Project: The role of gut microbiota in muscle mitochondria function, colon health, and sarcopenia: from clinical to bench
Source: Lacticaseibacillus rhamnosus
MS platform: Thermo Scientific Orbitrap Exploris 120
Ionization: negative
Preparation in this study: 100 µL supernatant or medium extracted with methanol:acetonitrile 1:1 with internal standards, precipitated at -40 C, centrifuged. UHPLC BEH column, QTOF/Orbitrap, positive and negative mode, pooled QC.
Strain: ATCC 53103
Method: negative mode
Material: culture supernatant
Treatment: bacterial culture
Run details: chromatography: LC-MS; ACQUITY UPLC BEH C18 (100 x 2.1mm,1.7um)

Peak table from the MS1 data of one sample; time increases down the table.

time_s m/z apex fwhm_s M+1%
225 793.4 7.4e4 5 -
225 721.3 7.0e4 4 -
225 571.8 6.6e4 5 -
225 584.3 6.4e4 5 -
225 634.3 4.5e4 5 -
226 232.1 1.1e6 3 -
226 520.2 6.3e5 3 22
226 430.2 4.8e5 5 -
226 367.1 3.2e5 5 -
226 70.0 2.9e5 3 -
226 770.4 2.4e5 3 38
226 275.1 2.2e5 4 -
226 845.4 2.0e5 4 64
226 435.2 1.5e5 5 -
226 363.1 1.3e5 3 -
226 384.7 8.9e4 5 -
226 722.3 8.2e4 3 -
226 237.1 7.7e4 3 -
226 1090.6 6.9e4 3 -
226 109.0 5.9e4 7 -
226 121.0 1.3e6 3 -
226 315.1 1.2e6 3 -
226 326.1 8.9e5 5 14
226 420.2 7.6e5 5 -
226 319.1 6.4e5 3 -
226 524.2 5.8e5 3 23
226 550.2 4.9e5 3 28
226 588.1 4.0e5 3 31
226 554.3 3.8e5 3 -
226 338.1 3.1e5 4 17
226 285.1 3.1e5 3 -
226 170.0 3.1e5 3 -
226 257.0 3.0e5 3 -
226 587.2 1.5e5 4 -
226 77.1 1.5e5 3 -
226 482.2 1.4e5 3 -
226 199.0 1.4e5 3 -
226 445.2 1.0e5 4 -
226 213.1 9.4e4 5 -
226 582.2 8.8e4 3 -
